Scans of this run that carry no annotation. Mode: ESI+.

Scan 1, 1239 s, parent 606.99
strong (>30%): 606.99
medium (5-30%): 607.04 456.45 395.73 334.23 265.72 226.71 198.95 188.95 174.99 140.18 109.28 89.56 81.51

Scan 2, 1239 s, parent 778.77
strong (>30%): 226.71 194.83 91.46
medium (5-30%): 569.69 432.81 363.10 292.74 259.91 178.89 158.95 156.95 121.20 69.74 55.85

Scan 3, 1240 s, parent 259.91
strong (>30%): 259.91 147.12 146.12
medium (5-30%): 187.94 175.97 174.97 165.02 156.08 147.20 144.17 144.15 133.20 130.23 86.62

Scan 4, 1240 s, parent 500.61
strong (>30%): 226.71 158.95 91.46
medium (5-30%): 484.51 462.35 292.74 227.71 201.96 172.04 160.99 156.95 151.12 134.16 130.23

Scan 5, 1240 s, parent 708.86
strong (>30%): 226.71 158.95 91.46
medium (5-30%): 566.33 363.10 352.98 311.13 294.75 292.74 224.70 163.02 133.25 69.74 65.68

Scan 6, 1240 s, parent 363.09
strong (>30%): 91.46
medium (5-30%): 226.71 158.95 156.95 89.56

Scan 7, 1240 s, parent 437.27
strong (>30%): 363.48 194.95 133.23 89.56 85.63 57.84
medium (5-30%): 364.49 174.94 169.13 127.34 113.43 97.35 90.55 71.74

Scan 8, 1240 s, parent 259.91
strong (>30%): 259.91 187.92 146.12
medium (5-30%): 259.89 188.92 174.97 164.88 161.02 147.12 144.11 130.23 118.32 105.39 104.42

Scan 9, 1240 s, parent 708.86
strong (>30%): 226.71 91.46
medium (5-30%): 704.63 566.29 363.09 292.74 216.85 173.05 162.02 158.95 157.94 156.95 89.56 81.52

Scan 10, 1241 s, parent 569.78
strong (>30%): 226.71 91.46
medium (5-30%): 528.56 292.74 243.94 227.71 224.69 158.95 156.95 98.51 92.45 89.56
weak (<5%): 238.89 175.04

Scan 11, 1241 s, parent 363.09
strong (>30%): 158.95 91.46
medium (5-30%): 226.71 89.56 57.84
weak (<5%): 331.25 276.01 226.69 151.13 149.07 97.53 93.53 85.63 73.70

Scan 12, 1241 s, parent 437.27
strong (>30%): 194.95 89.56
medium (5-30%): 395.65 364.49 177.01 169.13 147.16 133.23 99.53 91.45 90.55 71.74 57.84 45.90

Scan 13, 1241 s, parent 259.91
strong (>30%): 259.91 146.12
medium (5-30%): 259.78 187.92 174.97 160.06 148.12 147.12 133.20 103.42 93.52 79.64 79.63 57.81

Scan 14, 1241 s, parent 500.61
strong (>30%): 226.71 158.95 91.46
medium (5-30%): 443.25 246.80 195.91 157.07 140.17 134.23
weak (<5%): 499.06 292.74 227.71 226.79 224.70

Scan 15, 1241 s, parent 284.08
strong (>30%): 284.08
medium (5-30%): 185.92 116.38 107.43 102.48 91.46 89.58 88.58 85.64 85.63 83.63 81.51 71.70 57.84

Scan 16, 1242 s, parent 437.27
strong (>30%): 133.23 89.56
medium (5-30%): 319.19 213.00 194.95 177.01 172.03 169.13 156.93 151.15 90.55 71.74 57.84 45.90

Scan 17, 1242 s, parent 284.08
strong (>30%): 284.08
medium (5-30%): 102.48 91.46 88.58 81.51 57.84
weak (<5%): 156.95 152.17 115.33 108.30 107.43 97.53 83.63 58.84

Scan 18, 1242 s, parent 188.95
strong (>30%): 188.95 171.02
medium (5-30%): 172.01 170.01 169.01 143.14 130.23 129.22 119.32 118.32 117.32 116.32 103.43 89.53

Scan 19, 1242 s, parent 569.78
strong (>30%): 226.71 91.46
medium (5-30%): 569.44 547.14 292.74 227.71 158.95 156.95 92.45 89.56 79.64 67.70
weak (<5%): 568.22 294.75

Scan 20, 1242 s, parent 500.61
strong (>30%): 226.71 158.95 91.46
medium (5-30%): 467.56 252.71 188.95 160.09 159.95 156.95 92.45
weak (<5%): 499.05 200.77 170.09 121.25

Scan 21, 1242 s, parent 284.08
strong (>30%): 284.08
medium (5-30%): 156.95 102.48 91.45 88.58 81.51 74.69 57.84
weak (<5%): 185.91 154.08 130.23 116.38 111.43 85.63

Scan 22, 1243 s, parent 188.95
strong (>30%): 188.95 171.02
medium (5-30%): 172.01 170.01 144.15 143.15 142.15 118.32 104.42 91.53 84.63 77.64 65.74 55.85

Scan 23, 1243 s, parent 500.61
strong (>30%): 226.71 158.95 91.46
medium (5-30%): 292.74 224.70 156.95 133.23
weak (<5%): 453.21 385.58 367.42 282.96 235.87 184.75 159.95

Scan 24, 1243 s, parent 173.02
strong (>30%): 173.02
medium (5-30%): 109.43 67.74
weak (<5%): 157.07 144.14 130.23 107.42 95.53 91.53 81.63 79.64 79.62 77.64 55.85

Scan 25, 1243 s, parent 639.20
strong (>30%): 226.71 91.45
medium (5-30%): 639.48 638.95 637.43 431.72 363.09 294.75 259.90 193.94 166.07 158.95 156.95 95.53

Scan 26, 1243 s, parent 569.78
strong (>30%): 226.71 91.46
medium (5-30%): 158.95 156.95 57.84
weak (<5%): 569.45 534.55 227.71 227.56 224.70 197.95 190.00 174.94 89.56

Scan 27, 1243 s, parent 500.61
strong (>30%): 226.71 158.95 91.46
medium (5-30%): 490.85 309.05 294.75 227.71 224.70 178.02 170.94 164.88 156.98 156.95 135.13

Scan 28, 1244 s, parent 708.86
strong (>30%): 226.71 91.46
medium (5-30%): 431.72 363.10 294.76 231.84 227.71 158.95 135.24
weak (<5%): 646.87 507.83 496.61 286.91 248.81

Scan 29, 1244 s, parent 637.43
strong (>30%): 637.43 226.71 91.46
medium (5-30%): 637.74 637.71 311.91 292.74 284.02 222.83 199.96 165.06 158.95 156.95 107.29

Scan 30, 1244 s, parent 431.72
strong (>30%): 226.71 158.95 91.46
medium (5-30%): 430.10 101.47 94.48 79.64 59.82
weak (<5%): 316.06 288.97 227.71 162.02 156.95 120.24

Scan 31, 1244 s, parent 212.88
strong (>30%): 212.88 169.01
medium (5-30%): 198.90 197.90 170.01 155.07 153.06 145.14 144.14 142.15 118.32 106.42 93.52 55.85

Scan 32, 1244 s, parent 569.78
strong (>30%): 226.71 158.95 91.46
medium (5-30%): 329.26 294.76 292.74 227.70 224.70 160.09 156.95 123.27 82.62
weak (<5%): 198.94 92.45

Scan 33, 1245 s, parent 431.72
strong (>30%): 226.70 158.95 91.46
medium (5-30%): 430.11 227.71 158.93 156.95 101.46 59.82
weak (<5%): 303.97 289.05 248.88 206.82 162.00

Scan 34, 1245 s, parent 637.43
strong (>30%): 637.43
medium (5-30%): 226.71 91.46
weak (<5%): 637.74 363.09 294.75 292.74 250.72 227.71 224.70 207.82 158.95 156.95 73.68

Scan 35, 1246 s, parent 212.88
strong (>30%): 212.88 169.01
medium (5-30%): 197.90 171.01 170.01 168.01 157.08 155.08 144.15 142.15 118.32 117.32 93.52
weak (<5%): 143.15

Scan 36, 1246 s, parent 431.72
strong (>30%): 226.71 158.95 91.46
medium (5-30%): 430.10 156.95
weak (<5%): 432.08 430.08 321.16 306.10 279.98 194.83 165.07 157.95 101.46

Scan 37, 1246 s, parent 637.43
strong (>30%): 637.43 226.71
medium (5-30%): 637.74 158.95 156.95 91.46
weak (<5%): 637.47 363.09 294.75 292.74 208.82 165.07 133.16 73.68

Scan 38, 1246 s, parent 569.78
strong (>30%): 226.71 91.45
medium (5-30%): 569.45 158.95
weak (<5%): 567.39 549.95 390.34 292.74 258.88 201.97 166.04 158.94 134.24 67.74

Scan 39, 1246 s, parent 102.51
strong (>30%): 102.51
medium (5-30%): 74.72 59.82 58.83
weak (<5%): 75.72 60.81 60.79 60.20

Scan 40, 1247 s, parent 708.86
strong (>30%): 226.71 91.46
medium (5-30%): 706.61 567.72 566.33 363.09 294.75 292.74 224.70 211.93 211.80 177.01 158.95 156.95

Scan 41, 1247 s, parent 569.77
strong (>30%): 226.71 91.46
medium (5-30%): 569.45 384.70 342.35 227.71 204.90 197.79 159.95 158.95 128.17
weak (<5%): 174.04 164.88 143.02

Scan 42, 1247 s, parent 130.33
strong (>30%): 130.33 88.62
medium (5-30%): 130.22 90.50 89.61 87.61 86.62 85.58 84.62 46.93
weak (<5%): 89.32 89.02

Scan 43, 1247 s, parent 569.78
strong (>30%): 226.71 158.95 91.46
medium (5-30%): 471.68 294.75 292.74 224.70 196.90 156.95
weak (<5%): 569.93 554.48 310.78 146.16 85.63

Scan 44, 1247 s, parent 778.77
strong (>30%): 226.71 194.83 91.46
medium (5-30%): 600.99 580.62 439.54 431.71 429.68 363.09 294.75 292.74 158.95 156.95 57.84

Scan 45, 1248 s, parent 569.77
strong (>30%): 226.71 91.46
medium (5-30%): 569.44 224.70 158.95 156.95 89.55
weak (<5%): 363.09 294.75 256.95 241.93 189.98 186.99 161.09

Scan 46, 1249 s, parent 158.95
strong (>30%): 91.46
medium (5-30%): 159.10 159.08 132.23 102.43 95.53 65.68
weak (<5%): 130.24 105.43 103.43 94.17

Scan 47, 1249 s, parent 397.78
strong (>30%): 397.78
medium (5-30%): 235.87 148.16 71.74
weak (<5%): 340.21 224.69 189.97 148.09 139.18 129.13 101.46 95.53 91.46 81.58

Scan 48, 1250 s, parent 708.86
strong (>30%): 226.71 91.46
medium (5-30%): 708.68 363.09 361.06 296.86 294.76 292.74 224.70 216.87 170.89 158.95 156.95 63.71

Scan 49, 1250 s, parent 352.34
strong (>30%): 193.95 81.58
medium (5-30%): 158.96 156.95 150.13 136.20 122.28 115.34 108.38 94.48 91.45 85.58 81.51 69.74

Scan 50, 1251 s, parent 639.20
strong (>30%): 226.71 91.46
medium (5-30%): 639.47 638.95 637.43 363.09 283.84 158.95 107.29
weak (<5%): 311.13 292.73 276.87 170.02 166.06

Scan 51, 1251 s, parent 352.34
strong (>30%): 193.95 150.12 108.38 81.58 81.51
medium (5-30%): 209.90 194.95 165.06 156.95 150.11 122.28 99.47 91.46 78.61

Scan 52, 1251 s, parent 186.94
strong (>30%): 186.94
medium (5-30%): 153.11 144.12 141.15 132.20 129.30 120.29 116.32 115.34
weak (<5%): 171.02 106.41 81.63 61.75 53.85

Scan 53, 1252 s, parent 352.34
strong (>30%): 193.95 81.58
medium (5-30%): 165.06 158.95 156.95 150.13 113.37 108.38 99.47 94.48 91.46 81.51 77.61 70.74

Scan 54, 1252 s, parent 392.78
strong (>30%): 151.13 89.56 71.74
medium (5-30%): 392.74 174.04 169.13 149.07 138.18 133.23 85.63 73.70 57.84 46.90 45.90

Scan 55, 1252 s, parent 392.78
strong (>30%): 151.13 89.56
medium (5-30%): 175.01 169.13 133.23 113.43 107.41 99.53 90.55 85.63 73.70 71.74 57.84 45.90

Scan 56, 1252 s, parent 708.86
strong (>30%): 226.71 91.46
medium (5-30%): 708.69 637.15 530.00 449.02 363.09 292.74 232.92 224.70 158.95 156.95 89.56 59.82

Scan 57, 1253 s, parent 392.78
strong (>30%): 151.13 89.56
medium (5-30%): 341.29 174.04 169.13 133.23 113.43 85.63 71.74 58.84 57.84
weak (<5%): 121.34 107.41 86.63

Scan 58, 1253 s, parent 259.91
strong (>30%): 259.91 174.97 146.12
medium (5-30%): 259.93 187.92 175.96 165.01 163.02 147.12 130.23 129.23 118.32 104.42 103.43

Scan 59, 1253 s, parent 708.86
strong (>30%): 226.71 91.46
medium (5-30%): 708.68 519.39 363.09 292.74 227.71 224.70 204.84 193.94 178.80 158.95 156.95 85.60

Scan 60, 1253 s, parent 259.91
strong (>30%): 259.91
medium (5-30%): 187.92 174.97 147.12 146.12 133.20 118.32
weak (<5%): 227.70 192.84 188.92 175.97 146.14 134.24 91.45

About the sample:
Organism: Pseudomonas aeruginosa
Mass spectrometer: timsTOF Pro
Study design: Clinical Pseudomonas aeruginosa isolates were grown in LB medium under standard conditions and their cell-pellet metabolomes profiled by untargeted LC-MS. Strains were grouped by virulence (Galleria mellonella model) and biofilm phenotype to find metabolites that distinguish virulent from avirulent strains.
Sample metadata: strain: isolate MHH16050; medium: LB medium; time: grown to OD600 about 2; material: bacterial cell pellet; extract: methanol; method: reversed-phase C18 LC-MS, ESI positive, timsTOF Pro
Study: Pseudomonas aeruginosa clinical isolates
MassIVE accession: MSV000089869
